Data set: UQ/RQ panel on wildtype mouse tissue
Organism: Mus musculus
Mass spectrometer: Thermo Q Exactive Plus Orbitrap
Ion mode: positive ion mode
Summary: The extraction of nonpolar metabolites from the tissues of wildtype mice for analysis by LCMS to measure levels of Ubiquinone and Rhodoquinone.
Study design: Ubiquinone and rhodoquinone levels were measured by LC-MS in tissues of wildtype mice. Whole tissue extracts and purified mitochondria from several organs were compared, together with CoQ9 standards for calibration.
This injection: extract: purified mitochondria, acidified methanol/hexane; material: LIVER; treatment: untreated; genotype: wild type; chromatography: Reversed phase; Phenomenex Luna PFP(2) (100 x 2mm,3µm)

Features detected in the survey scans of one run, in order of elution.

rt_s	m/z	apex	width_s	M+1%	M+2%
338	788.617	2.1e4	21	-	-
338	880.760	2.0e4	15	-	-
338	753.523	1.7e4	10	-	-
338	927.691	3.3e4	4	-	-
338	621.432	3.2e4	12	-	-
338	914.783	3.1e4	8	-	-
338	885.688	2.7e4	6	-	-
338	787.621	1.8e4	15	-	-
339	871.742	5.1e4	13	-	-
339	912.723	3.9e4	8	-	-
339	916.686	3.5e4	6	-	-
339	785.583	2.5e4	22	-	-
339	666.678	2.1e4	6	-	-
339	606.537	2.0e4	4	-	-
339	901.702	2.0e4	5	-	-
339	892.679	1.8e4	2	-	-
339	834.581	1.7e4	6	-	-
339	890.810	4.2e4	7	-	-
339	910.692	3.4e4	28	-	-
339	892.807	3.1e4	8	-	-
339	918.701	2.4e4	3	-	-
339	770.564	2.3e4	9	-	-
339	845.732	2.2e4	5	-	-
339	653.667	2.1e4	8	-	-
339	887.736	2.0e4	5	-	-
339	936.709	2.0e4	4	-	-
339	848.808	1.8e4	6	-	-
341	978.748	2.1e4	5	-	-
341	973.808	4.5e4	17	-	-
341	697.651	3.6e4	8	43	-
342	692.698	4.2e4	6	58	29
342	886.742	2.6e4	7	-	-
342	638.650	2.6e4	22	-	-
342	611.617	2.4e4	7	-	-
342	720.726	2.0e4	6	47	-
342	753.508	2.0e4	13	-	-
342	856.570	1.9e4	6	-	-
342	769.546	1.9e4	25	-	-
342	675.663	1.9e4	9	52	-
343	856.745	2.2e4	8	54	-
343	660.492	2.1e4	8	-	-
343	788.625	2.0e4	5	-	-
344	610.613	5.9e4	5	-	-
344	792.585	3.5e4	25	-	-
344	957.662	2.8e4	11	-	-
344	938.734	2.3e4	30	-	-
344	865.652	2.0e4	3	-	-
344	833.574	1.9e4	8	-	-
344	908.688	1.7e4	9	-	-
344	738.524	1.9e4	6	-	-
345	784.586	3.1e4	5	-	-
345	939.694	2.9e4	3	-	-
345	935.711	2.7e4	6	86	-
345	832.587	2.3e4	22	-	-
345	908.673	1.9e4	5	-	-
345	786.602	1.8e4	36	-	-
346	974.817	4.0e4	14	-	-
346	601.516	3.3e4	7	34	-
346	732.555	2.6e4	44	-	-
346	975.805	2.6e4	12	65	-
346	793.577	2.1e4	15	46	-
347	658.509	3.1e4	67	-	-
347	752.512	3.9e4	228	-	-
347	647.511	3.2e4	7	-	-
347	649.531	1.8e4	7	-	-
347	665.580	1.8e4	11	63	-
348	978.751	2.6e4	7	-	-
348	669.421	2.3e4	28	41	-
348	811.577	2.2e4	4	-	-
348	645.506	1.9e4	11	64	-
349	636.668	6.0e4	6	47	-
349	810.555	2.8e4	95	-	-
349	645.497	1.7e4	9	-	-
349	684.610	5.1e4	4	39	-
349	904.739	1.7e4	4	-	-
350	683.604	4.9e4	6	-	-
350	993.718	4.4e4	16	65	-
350	977.751	4.2e4	9	-	-
350	773.432	2.7e4	29	-	-
350	955.714	2.4e4	4	-	-
350	886.702	2.2e4	4	76	-
350	931.681	1.9e4	15	-	-
350	775.578	1.8e4	68	-	-
350	604.608	1.8e4	31	-	-
351	861.685	2.5e4	4	-	-
351	621.630	2.2e4	13	-	-
351	796.548	1.9e4	9	-	-
351	738.527	1.7e4	11	-	-
351	773.447	1.7e4	6	-	-
352	933.685	3.8e4	9	-	-
352	862.673	3.0e4	3	-	-
352	914.745	2.8e4	6	-	-
352	726.461	2.0e4	20	-	-
353	839.642	3.1e4	9	-	-
353	823.686	2.8e4	6	54	-
353	853.751	2.0e4	9	-	-
353	840.659	1.8e4	9	-	-
353	761.593	1.7e4	5	-	-
354	933.678	4.3e4	14	-	-
354	899.793	4.2e4	10	-	-
354	818.724	3.5e4	5	-	-
354	776.574	1.7e4	102	70	-
354	935.679	3.4e4	6	-	-
354	959.679	2.8e4	17	-	-
354	851.713	1.7e4	7	-	-
355	934.659	2.2e4	4	-	-
355	661.501	2.0e4	16	-	-
355	968.703	1.8e4	10	-	-
356	887.556	3.4e4	6	-	-
356	788.623	2.2e4	9	-	-
356	888.574	2.0e4	4	-	-
357	762.568	1.8e4	4	-	-
357	779.151	4.8e4	6	67	70
357	907.668	4.2e4	44	-	-
357	868.696	3.2e4	17	-	-
357	727.462	1.9e4	25	-	-
358	783.565	2.6e4	53	-	-
358	879.767	1.7e4	12	-	-
358	828.543	3.3e4	47	57	-
358	780.546	2.9e4	105	-	-
358	611.617	2.2e4	15	-	-
358	864.778	2.2e4	4	-	-
358	836.739	2.2e4	6	71	-
358	862.756	1.9e4	5	67	-
358	649.431	1.7e4	15	-	-
359	939.735	3.9e4	7	69	-
359	908.796	3.9e4	7	-	-
359	642.503	2.6e4	10	-	-
359	841.671	2.2e4	14	-	-
359	791.546	2.1e4	32	-	-
359	787.623	1.8e4	9	-	-
360	913.719	5.4e4	17	-	-
360	930.714	3.1e4	7	-	-
360	956.716	3.0e4	6	58	-
360	792.580	2.7e4	6	-	-
360	835.581	2.5e4	30	-	-
360	884.681	2.4e4	25	-	-
360	986.685	2.0e4	2	-	-
360	931.678	1.9e4	6	-	-
360	727.462	1.9e4	68	-	-
360	955.729	4.3e4	6	-	-
360	934.808	3.9e4	5	-	-
360	770.567	2.5e4	31	-	-
360	738.515	1.7e4	8	-	-
361	929.728	5.7e4	6	-	-
361	605.416	1.9e4	17	-	-
362	785.588	2.3e4	26	-	-
362	767.532	2.3e4	121	-	-
362	629.501	1.8e4	30	-	-
362	771.647	4.4e4	10	65	-
362	762.559	1.8e4	19	-	-
362	997.754	1.7e4	9	-	-
363	714.594	2.9e4	6	-	-
363	995.740	5.3e4	7	72	-
363	979.771	5.0e4	9	-	-
365	650.651	2.4e4	4	-	-
365	726.455	2.3e4	15	-	-
365	889.692	2.0e4	4	-	-
365	738.533	1.9e4	6	-	-
365	715.590	1.7e4	9	-	-
365	865.672	2.4e4	20	-	-
365	936.714	1.9e4	9	-	-
366	937.716	3.7e4	29	-	-
366	658.506	2.4e4	4	-	-
366	792.578	2.4e4	9	-	-
366	808.570	2.2e4	49	66	-
366	858.772	1.9e4	6	-	-
366	884.764	1.9e4	7	-	-
366	665.588	1.8e4	10	-	-
367	642.605	3.5e4	20	-	-
367	885.677	2.5e4	8	-	-
367	832.585	2.1e4	10	-	-
367	608.567	1.8e4	2	-	-
369	626.580	2.9e4	22	-	-
369	723.511	2.5e4	44	-	-
370	692.614	2.3e4	30	51	-
370	742.627	1.9e4	6	-	-
370	976.831	5.0e4	15	52	-
370	920.717	4.4e4	3	-	-
370	973.743	1.9e4	10	-	-
370	796.548	1.8e4	9	-	-
370	957.759	1.7e4	3	-	-
371	980.777	3.8e4	15	-	-
371	688.525	3.3e4	170	-	-
371	645.508	1.9e4	4	-	-
371	793.581	1.9e4	18	-	-
371	695.639	2.2e4	29	-	-
371	655.612	2.2e4	38	-	-
371	637.597	2.1e4	18	-	-
372	753.511	2.0e4	20	-	-
373	956.763	3.6e4	10	-	-
373	649.519	3.1e4	7	-	-
373	658.511	2.9e4	202	-	-
373	702.535	2.4e4	23	-	-
373	934.701	2.1e4	19	-	-
373	604.622	1.9e4	3	-	-
373	761.589	1.8e4	25	-	-
373	788.613	1.7e4	13	-	-
373	713.444	1.7e4	14	-	-
373	947.727	3.5e4	10	-	-
373	621.442	3.5e4	131	28	-
373	910.687	2.7e4	14	-	-
373	879.610	2.6e4	6	-	-
373	870.731	2.4e4	5	-	-
373	689.523	1.9e4	14	-	-
373	619.433	1.9e4	20	-	-
373	751.534	1.9e4	20	-	-
374	985.697	5.7e4	7	62	56
374	672.528	3.5e4	285	-	-
374	746.567	1.7e4	5	-	-
374	646.617	2.0e4	33	-	-
374	791.547	1.9e4	34	-	-
374	882.647	1.7e4	7	-	-
374	836.576	1.7e4	5	-	-
375	935.700	4.2e4	4	-	-
375	941.714	3.1e4	7	-	-
375	631.626	2.3e4	10	-	-
375	939.728	2.3e4	12	-	-
375	832.600	1.9e4	5	-	-
375	881.645	1.8e4	10	-	-
375	700.558	1.8e4	54	-	-
376	611.578	5.7e4	2	-	-
376	654.609	5.0e4	39	-	-
376	744.562	2.4e4	36	-	-
376	832.587	2.2e4	7	-	-
376	602.600	1.9e4	12	-	-
376	731.489	1.8e4	47	-	-
376	931.721	3.0e4	6	-	-
376	669.440	2.1e4	9	-	-
376	916.707	1.9e4	12	-	-
377	694.634	4.8e4	44	-	-
377	636.590	4.6e4	10	-	-
377	608.603	2.8e4	10	-	-
377	738.529	2.0e4	15	-	-
377	693.471	1.7e4	10	-	-
378	628.605	3.5e4	42	43	-
378	908.688	1.9e4	3	-	-
378	957.733	1.7e4	5	-	-
378	855.742	1.7e4	11	-	-
378	937.699	4.2e4	18	-	-
378	936.686	3.8e4	10	-	-
378	644.503	3.8e4	5	-	-
378	601.516	3.2e4	8	-	-
378	912.713	3.0e4	46	-	-
378	961.694	3.0e4	11	86	87
378	669.427	2.3e4	19	-	-
378	796.527	2.1e4	16	-	-
378	631.539	2.0e4	7	-	-
378	792.561	1.9e4	6	-	-
378	748.558	1.8e4	2	-	-
378	677.476	1.8e4	19	-	-
378	774.585	1.7e4	33	-	-
379	642.508	2.3e4	19	-	-
379	734.744	2.3e4	7	46	-
379	650.439	1.8e4	8	-	-
380	644.490	4.0e4	5	-	-
380	938.708	2.5e4	14	92	-
380	884.680	2.4e4	18	-	-
380	788.611	2.4e4	6	-	-
380	886.704	2.0e4	19	-	-
381	611.589	4.8e4	29	-	-
381	604.609	3.1e4	32	-	-
381	880.637	2.9e4	5	-	-
381	871.728	2.8e4	20	-	-
381	608.616	2.7e4	25	-	-
381	841.670	4.9e4	11	-	-
381	820.739	4.9e4	8	61	31
381	661.502	2.0e4	25	-	-
381	843.679	1.7e4	13	-	-
382	825.701	4.9e4	7	59	26
382	902.830	1.8e4	5	-	-
382	609.606	1.7e4	17	-	-
384	910.681	3.3e4	17	-	-
384	842.676	2.7e4	12	-	-
384	941.701	2.7e4	3	-	-
384	682.635	5.0e4	42	54	-
384	880.622	4.3e4	4	68	-
384	892.681	2.6e4	10	-	-
384	773.431	2.4e4	16	-	-
384	832.595	1.9e4	4	-	-
385	636.602	4.1e4	23	-	-
385	629.503	1.8e4	36	-	-
386	915.701	2.0e4	9	-	-
386	652.631	3.4e4	38	-	-
386	744.574	1.9e4	12	-	-
387	871.559	2.2e4	5	-	-
387	626.592	1.9e4	11	-	-
387	631.624	2.8e4	4	-	-
388	762.562	1.9e4	19	-	-
389	622.618	2.9e4	33	57	-
389	987.713	2.6e4	10	73	-
389	732.557	2.4e4	48	-	-
389	608.601	2.1e4	9	-	-
389	738.534	1.8e4	32	-	-
389	777.577	1.7e4	31	-	-
389	942.727	1.7e4	7	-	-
389	915.684	2.4e4	8	-	-
389	834.587	2.1e4	7	-	-
389	602.594	2.1e4	15	-	-
389	751.525	1.8e4	15	-	-
390	730.563	2.3e4	26	-	-
390	828.544	2.3e4	26	-	-
390	792.582	2.5e4	17	-	-
390	953.853	2.5e4	12	-	-
390	661.509	1.8e4	6	-	-
390	609.597	1.7e4	18	-	-
391	981.789	5.6e4	12	66	-
391	631.640	3.5e4	7	-	-
391	927.836	3.2e4	12	-	-
391	948.731	2.4e4	11	-	-
391	726.454	2.1e4	6	-	-
391	989.711	1.9e4	6	-	-
392	907.681	4.4e4	3	-	-
392	998.765	2.9e4	17	33	-
392	710.513	2.5e4	62	-	-
392	938.733	1.8e4	6	-	-
392	761.585	1.7e4	34	-	-
393	978.852	3.2e4	21	52	35
393	967.690	1.7e4	6	-	-
394	907.693	5.8e4	5	58	-
394	891.701	4.9e4	7	56	-
394	886.801	4.1e4	8	54	54
394	698.662	2.8e4	33	-	-
394	941.692	2.7e4	5	-	-
394	871.738	2.2e4	7	-	-
394	748.550	2.2e4	53	56	-
394	785.584	1.8e4	23	-	-
394	863.623	1.7e4	20	-	-
394	881.677	5.6e4	6	-	-
394	892.687	3.4e4	20	-	-
394	933.690	3.1e4	13	68	-
394	624.601	2.9e4	44	-	-
394	618.627	2.7e4	57	46	-
394	625.393	2.4e4	8	-	-
394	936.702	2.4e4	9	-	-
394	835.585	2.2e4	20	-	-
394	912.699	2.0e4	6	-	-
394	634.620	1.9e4	39	-	-
394	962.710	1.8e4	12	-	-
395	883.674	3.7e4	36	74	-
395	677.471	1.8e4	9	-	-
395	860.775	4.8e4	7	62	40
395	788.612	1.9e4	9	-	-
396	865.723	4.7e4	9	67	-
396	753.513	1.9e4	13	49	-
397	882.686	3.5e4	6	-	-
397	839.729	2.1e4	6	-	-
397	855.689	2.0e4	6	-	-
397	873.792	1.8e4	4	-	-
397	642.502	2.9e4	34	-	-
397	839.718	1.9e4	4	-	-
397	832.594	1.8e4	15	85	99
398	834.763	2.1e4	3	61	46
398	637.612	1.9e4	9	-	-
398	695.635	1.9e4	15	-	-
399	682.489	2.0e4	31	-	-
400	907.676	4.3e4	4	-	-
400	644.498	4.2e4	198	-	-
400	868.698	3.0e4	15	-	-
400	698.658	2.7e4	22	-	-
400	944.709	2.4e4	11	-	-
400	841.679	1.8e4	16	59	60
400	948.740	1.7e4	5	-	-
400	664.624	4.9e4	44	52	-
400	881.642	3.7e4	4	-	-
400	941.689	2.5e4	8	-	-
400	915.677	2.1e4	12	-	-
400	808.582	2.1e4	15	69	-
400	730.561	2.0e4	22	-	-
400	746.561	1.9e4	56	-	-
400	637.599	1.9e4	6	-	-
400	726.456	1.8e4	10	-	-
400	602.591	1.7e4	13	-	-
401	997.764	5.5e4	7	-	-
401	773.446	1.7e4	34	66	-
402	804.704	3.0e4	5	68	29
402	751.532	1.9e4	16	-	-
402	656.524	1.7e4	122	-	-
403	796.529	1.9e4	22	-	-
403	702.536	2.0e4	7	62	-
404	615.481	1.7e4	33	-	-
404	633.647	1.7e4	12	-	-
404	673.523	1.7e4	34	-	-
405	778.685	3.5e4	7	68	29
405	957.768	2.0e4	3	-	-
406	965.708	3.4e4	16	-	-
406	744.580	1.7e4	14	-	-
407	963.713	4.6e4	11	-	-
407	928.849	3.2e4	20	-	-
407	677.476	2.4e4	17	-	-
407	661.509	1.8e4	4	-	-
408	990.733	2.0e4	18	63	-
408	774.587	1.9e4	29	-	-
408	601.528	5.7e4	5	-	-
408	883.675	3.5e4	5	-	-
408	885.692	3.2e4	73	-	-
408	633.642	2.5e4	22	-	-
408	649.445	2.4e4	9	-	-
408	886.709	2.3e4	11	57	-
408	669.422	2.3e4	50	-	-
